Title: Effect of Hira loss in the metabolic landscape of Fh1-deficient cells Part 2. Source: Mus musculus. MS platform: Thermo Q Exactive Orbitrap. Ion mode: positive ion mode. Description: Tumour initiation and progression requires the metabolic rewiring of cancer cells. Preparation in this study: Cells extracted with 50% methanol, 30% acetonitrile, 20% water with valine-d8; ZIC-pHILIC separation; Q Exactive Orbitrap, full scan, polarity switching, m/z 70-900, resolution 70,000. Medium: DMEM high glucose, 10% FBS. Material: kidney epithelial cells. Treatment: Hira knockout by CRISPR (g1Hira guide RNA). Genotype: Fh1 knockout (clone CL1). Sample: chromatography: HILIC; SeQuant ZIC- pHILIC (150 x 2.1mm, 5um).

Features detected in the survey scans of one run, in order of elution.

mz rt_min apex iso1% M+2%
477.309 4.13 1.5e5 - -
107.070 4.13 1.3e5 - -
132.117 4.15 1.0e6 - -
132.084 4.15 7.5e5 - -
179.048 4.15 4.8e5 - -
319.054 4.15 2.9e5 - -
530.142 4.15 2.7e5 - -
154.086 4.15 1.6e5 - -
258.991 4.15 1.2e5 - -
86.105 4.18 1.5e5 - -
132.094 4.20 1.2e6 - -
132.089 4.20 6.2e5 - -
132.114 4.20 5.2e5 - -
209.069 4.20 2.1e5 - -
86.092 4.20 1.7e5 - -
220.182 4.20 1.4e5 - -
132.112 4.22 6.6e5 - -
132.090 4.22 5.4e5 - -
87.093 4.22 2.6e5 - -
106.086 4.22 2.3e5 - -
111.055 4.22 2.1e5 - -
325.038 4.22 1.4e5 - -
129.102 4.24 4.6e5 - -
536.165 4.24 2.9e5 - -
354.036 4.24 1.8e5 - -
535.331 4.24 1.4e5 - -
79.021 4.26 1.2e6 - -
350.192 4.26 5.4e5 - -
131.053 4.26 3.7e5 - -
319.140 4.26 1.8e5 - -
205.120 4.28 2.6e5 - -
204.115 4.30 4.8e5 - -
452.167 4.30 4.8e5 - -
174.014 4.30 4.4e5 - -
202.071 4.30 3.7e5 - -
257.053 4.30 3.6e5 - -
204.092 4.30 2.2e5 - -
204.151 4.30 1.7e5 - -
115.095 4.30 1.5e5 - -
101.071 4.30 1.5e5 - -
385.101 4.32 3.7e5 - -
184.061 4.32 3.6e5 - -
321.202 4.32 2.6e5 - -
84.044 4.34 3.7e5 - -
431.198 4.34 2.5e5 - -
85.027 4.34 1.5e5 - -
209.092 4.36 8.4e5 - -
98.984 4.36 4.9e5 - -
81.045 4.36 3.8e5 - -
117.091 4.36 1.6e5 - -
118.081 4.39 4.7e5 - -
303.056 4.39 2.7e5 - -
201.087 4.39 2.1e5 - -
332.186 4.39 1.7e5 - -
192.065 4.39 1.4e5 - -
94.065 4.39 1.3e5 - -
116.071 4.41 9.8e5 4 -
84.044 4.41 4.5e5 - -
373.164 4.41 1.7e5 - -
140.068 4.41 1.7e5 - -
222.170 4.41 1.6e5 - -
145.049 4.43 9.9e5 - -
171.076 4.43 8.9e5 8 -
217.118 4.43 8.1e5 - -
191.103 4.43 3.3e5 - -
160.097 4.43 2.5e5 - -
183.078 4.43 2.1e5 - -
188.111 4.43 1.3e5 - -
114.091 4.45 1.0e6 - -
216.098 4.45 8.9e5 14 -
148.060 4.45 6.2e5 - -
365.207 4.45 2.4e5 - -
144.065 4.45 2.1e5 - -
239.149 4.45 1.3e5 - -
433.283 4.45 1.2e5 - -
210.170 4.45 1.2e5 - -
127.073 4.47 1.3e6 - -
102.091 4.47 4.7e5 - -
404.236 4.47 2.4e5 - -
216.066 4.47 2.3e5 - -
132.122 4.47 2.3e5 - -
102.055 4.47 2.0e5 - -
206.040 4.47 1.3e5 - -
79.021 4.49 1.0e6 - -
141.066 4.49 4.7e5 - -
118.077 4.49 2.5e5 - -
256.165 4.49 1.5e5 - -
213.122 4.49 1.5e5 - -
163.073 4.49 1.4e5 - -
118.068 4.49 1.2e5 - -
119.083 4.51 5.7e5 - -
88.076 4.51 5.7e5 - -
98.984 4.51 4.7e5 - -
326.378 4.51 1.2e5 - -
130.086 4.53 8.6e5 - -
514.312 4.53 7.6e5 - -
460.099 4.53 5.6e5 - -
191.111 4.53 2.1e5 - -
105.074 4.53 1.7e5 - -
327.166 4.53 1.3e5 - -
132.113 4.55 4.9e5 - -
80.049 4.55 2.6e5 - -
132.077 4.55 1.7e5 - -
522.378 4.55 1.5e5 - -
132.142 4.57 7.3e5 - -
132.059 4.57 5.7e5 - -
118.120 4.57 4.1e5 - -
115.075 4.57 2.9e5 - -
112.051 4.57 2.3e5 - -
132.074 4.57 2.2e5 - -
280.139 4.57 1.9e5 - -
118.091 4.60 1.3e6 9 51
79.021 4.60 1.3e6 - -
132.118 4.60 1.1e6 - -
118.083 4.60 1.1e6 - -
118.051 4.60 5.0e5 - -
118.079 4.60 3.5e5 - -
74.060 4.60 1.8e5 - -
371.217 4.60 1.6e5 - -
263.196 4.60 1.5e5 - -
519.291 4.60 1.5e5 - -
132.091 4.62 6.0e5 - -
118.101 4.62 5.8e5 - -
118.093 4.62 4.3e5 - -
118.122 4.62 4.1e5 - -
176.139 4.62 4.0e5 - -
118.072 4.62 3.7e5 - -
87.093 4.62 2.4e5 - -
166.107 4.62 2.2e5 - -
129.066 4.62 1.5e5 - -
73.065 4.62 1.4e5 - -
410.184 4.62 1.4e5 - -
142.948 4.62 1.4e5 - -
212.112 4.62 1.4e5 - -
319.055 4.62 1.2e5 - -
132.144 4.64 9.0e5 - -
132.117 4.64 8.8e5 - -
134.108 4.64 7.5e5 - -
132.111 4.64 6.3e5 - -
132.120 4.64 6.2e5 - -
132.089 4.64 4.6e5 - -
288.192 4.64 4.4e5 - -
80.049 4.64 3.1e5 - -
176.066 4.64 2.7e5 - -
132.109 4.66 1.1e6 - -
343.190 4.66 8.2e5 9 -
132.087 4.66 7.7e5 - -
257.148 4.66 5.1e5 12 -
320.181 4.66 3.1e5 - -
399.600 4.66 2.7e5 - -
132.125 4.66 2.4e5 - -
132.122 4.66 2.2e5 - -
132.134 4.66 1.9e5 - -
82.065 4.66 1.8e5 - -
340.122 4.66 1.5e5 - -
194.098 4.66 1.5e5 - -
132.061 4.68 9.1e5 - -
371.237 4.68 4.2e5 - -
172.060 4.68 3.9e5 - -
86.094 4.68 3.9e5 - -
534.327 4.68 3.7e5 - -
505.221 4.68 1.9e5 - -
354.036 4.68 1.8e5 - -
86.075 4.68 1.6e5 - -
462.097 4.68 1.6e5 - -
656.252 4.70 4.6e5 - -
478.265 4.70 4.0e5 - -
422.184 4.70 2.2e5 - -
193.095 4.72 1.1e6 - -
114.091 4.72 1.1e6 - -
211.069 4.72 1.0e6 - -
123.055 4.72 6.8e5 - -
269.088 4.72 3.6e5 - -
403.112 4.72 2.2e5 - -
137.046 4.74 9.7e5 - -
291.070 4.74 6.1e5 - -
458.103 4.74 4.6e5 - -
444.270 4.74 3.0e5 - -
515.315 4.74 2.1e5 - -
359.217 4.74 1.4e5 - -
164.092 4.76 3.8e5 - -
192.024 4.76 2.1e5 - -
502.157 4.76 1.3e5 - -
336.176 4.76 1.3e5 - -
248.149 4.78 5.1e5 - -
209.069 4.78 2.2e5 - -
126.091 4.78 1.9e5 - -
88.076 4.81 4.5e5 - -
176.037 4.81 2.2e5 - -
307.044 4.81 1.8e5 - -
422.156 4.81 1.4e5 - -
198.112 4.81 1.2e5 - -
103.131 4.81 1.2e5 - -
408.209 4.83 2.0e5 - -
786.598 4.83 1.7e5 - -
147.076 4.83 1.3e5 - -
761.586 4.83 1.2e5 - -
102.037 4.85 4.7e5 - -
505.221 4.85 2.4e5 - -
221.113 4.85 1.8e5 - -
268.104 4.85 1.7e5 - -
107.070 4.85 1.3e5 - -
275.258 4.85 1.2e5 - -
212.124 4.85 1.2e5 - -
105.037 4.87 2.9e5 - -
275.103 4.87 2.8e5 - -
405.109 4.87 2.7e5 - -
131.107 4.87 2.4e5 - -
288.150 4.87 2.2e5 - -
477.309 4.87 1.5e5 - -
133.046 4.87 1.5e5 - -
202.180 4.87 1.3e5 - -
158.081 4.87 1.2e5 - -
250.051 4.89 1.3e6 9 -
105.056 4.89 6.0e5 - -
151.096 4.89 2.3e5 - -
480.053 4.89 1.4e5 - -
133.023 4.89 1.4e5 - -
102.128 4.91 1.1e6 - -
150.050 4.91 8.2e5 - -
339.621 4.91 5.7e5 30 -
133.037 4.91 4.5e5 - -
447.159 4.91 2.7e5 - -
150.082 4.91 2.4e5 - -
150.034 4.91 2.2e5 - -
133.073 4.91 1.4e5 - -
246.108 4.91 1.3e5 - -
423.183 4.93 1.3e6 - -
361.146 4.93 1.2e6 11 14
191.085 4.93 6.0e5 - -
151.055 4.93 6.0e5 - -
194.048 4.93 4.3e5 - -
227.064 4.93 4.0e5 - -
227.114 4.93 3.4e5 - -
157.097 4.93 3.0e5 - -
394.189 4.93 2.7e5 - -
105.000 4.93 2.3e5 - -
143.081 4.93 2.0e5 - -
188.035 4.93 1.6e5 - -
105.052 4.93 1.4e5 - -
759.571 4.93 1.4e5 - -
180.159 4.93 1.3e5 - -
240.170 4.93 1.3e5 - -
388.189 4.95 9.2e5 17 -
146.027 4.95 7.6e5 - -
102.037 4.95 7.1e5 - -
106.049 4.95 6.7e5 - -
166.053 4.95 5.4e5 - -
134.031 4.95 5.1e5 - -
236.073 4.95 4.2e5 - -
476.059 4.95 3.5e5 - -
194.022 4.95 2.7e5 - -
212.081 4.95 2.6e5 - -
205.082 4.95 2.6e5 - -
87.026 4.95 2.5e5 - -
120.048 4.95 2.4e5 - -
445.666 4.95 2.0e5 - -
462.227 4.95 1.9e5 - -
118.032 4.95 1.8e5 - -
533.272 4.95 1.7e5 - -
252.048 4.95 1.6e5 - -
212.112 4.95 1.5e5 - -
212.178 4.95 1.4e5 - -
461.138 4.97 3.3e5 - -
150.009 4.99 3.3e5 - -
550.708 4.99 1.8e5 - -
150.063 5.01 1.2e6 - -
532.268 5.01 4.1e5 - -
424.186 5.01 2.6e5 - -
496.221 5.01 2.1e5 - -
438.151 5.01 1.5e5 - -
186.222 5.01 1.4e5 - -
380.173 5.01 1.3e5 - -
212.106 5.03 5.4e5 - -
150.077 5.03 5.3e5 - -
150.041 5.03 4.8e5 - -
382.200 5.03 4.1e5 - -
478.056 5.03 3.2e5 - -
215.094 5.03 3.1e5 - -
212.127 5.03 2.3e5 - -
150.072 5.03 1.6e5 - -
552.283 5.05 2.7e5 29 -
212.065 5.05 2.6e5 - -
150.111 5.05 1.9e5 - -
212.061 5.05 1.7e5 - -
87.044 5.05 1.6e5 - -
306.181 5.05 1.4e5 - -
421.200 5.05 1.3e5 - -
446.168 5.08 6.0e5 - -
261.121 5.08 3.0e5 - -
214.253 5.08 1.3e5 - -
99.055 5.10 2.0e5 - -
610.183 5.10 1.2e5 - -
98.984 5.12 5.9e5 - -
212.011 5.12 1.7e5 - -
177.069 5.14 1.0e6 11 9
119.016 5.14 3.6e5 - -
118.065 5.14 3.5e5 - -
111.067 5.14 3.1e5 - -
433.283 5.14 1.3e5 - -
159.092 5.16 1.2e6 11 -
170.117 5.16 2.6e5 - -
657.255 5.16 1.6e5 - -
176.092 5.18 1.5e5 - -
123.055 5.20 9.1e5 - -
157.076 5.20 1.9e5 - -
212.130 5.20 1.7e5 - -
172.133 5.20 1.5e5 - -
89.071 5.20 1.5e5 - -
221.092 5.22 4.5e5 - -
438.167 5.22 2.3e5 - -
160.095 5.22 1.8e5 - -
218.092 5.22 1.4e5 - -
212.084 5.24 5.9e5 - -
88.076 5.24 5.5e5 - -
443.229 5.24 3.3e5 - -
587.307 5.24 1.8e5 42 -
205.110 5.24 1.6e5 - -
163.054 5.24 1.5e5 - -
205.127 5.24 1.2e5 - -
114.091 5.26 1.0e6 - -
144.081 5.26 6.5e5 - -
118.065 5.26 5.8e5 14 -
249.061 5.26 4.6e5 - -
246.124 5.26 3.0e5 - -
222.097 5.26 2.0e5 - -
143.073 5.26 1.9e5 - -
186.076 5.26 1.6e5 - -
401.195 5.26 1.6e5 - -
194.102 5.26 1.5e5 - -
125.107 5.26 1.2e5 - -
146.060 5.29 1.4e6 10 -
409.187 5.29 1.4e6 24 -
227.079 5.29 9.3e5 14 -
224.113 5.29 3.4e5 - -
170.060 5.29 2.8e5 - -
398.174 5.29 1.8e5 - -
531.097 5.29 1.5e5 - -
375.202 5.29 1.5e5 - -
253.180 5.29 1.3e5 - -
132.081 5.31 6.8e5 - -
206.095 5.31 3.5e5 - -
199.105 5.31 3.5e5 - -
431.168 5.31 2.8e5 - -
138.055 5.31 2.6e5 - -
243.053 5.31 2.3e5 - -
427.154 5.31 1.8e5 - -
344.034 5.31 1.7e5 - -
139.073 5.31 1.6e5 - -
189.067 5.31 1.4e5 - -
205.107 5.33 3.8e5 - -
460.149 5.33 2.9e5 - -
188.079 5.33 2.8e5 - -
426.187 5.33 1.2e5 - -
205.113 5.33 1.2e5 - -
98.984 5.35 6.2e5 - -
204.087 5.35 4.0e5 - -
257.124 5.35 2.5e5 - -
111.055 5.35 2.0e5 - -
401.247 5.35 1.7e5 - -
212.181 5.35 1.7e5 - -
223.108 5.37 7.9e5 - -
130.065 5.37 4.7e5 - -
219.076 5.37 2.3e5 - -
175.086 5.37 2.2e5 - -
158.084 5.37 1.3e5 - -
246.095 5.37 1.2e5 - -
88.076 5.39 5.9e5 - -
332.185 5.39 2.2e5 - -
146.980 5.41 3.0e5 - -
134.081 5.41 1.3e5 - -
157.061 5.43 3.5e5 - -
216.066 5.43 2.5e5 - -
405.200 5.43 1.5e5 - -
486.281 5.43 1.5e5 - -
212.078 5.43 1.4e5 - -
212.129 5.43 1.4e5 - -
428.156 5.45 1.2e5 - -
228.098 5.47 4.3e5 - -
217.068 5.47 1.2e5 - -
204.134 5.50 4.9e5 9 -
342.202 5.50 2.3e5 - -
177.054 5.50 1.3e5 - -
256.165 5.52 1.7e5 - -
158.081 5.52 1.4e5 - -
315.158 5.54 6.9e5 - -
477.162 5.54 2.3e5 - -
266.075 5.54 2.1e5 - -
455.180 5.54 1.5e5 - -
112.051 5.58 5.3e5 - -
128.071 5.58 1.4e5 - -
194.048 5.60 3.4e5 - -
258.108 5.60 2.2e5 - -
276.119 5.60 1.2e5 - -
98.984 5.62 5.1e5 - -
182.048 5.64 3.8e5 - -
114.091 5.69 1.1e6 - -
210.134 5.69 2.3e5 - -
132.102 5.71 1.2e6 - -
212.127 5.75 1.8e5 - -
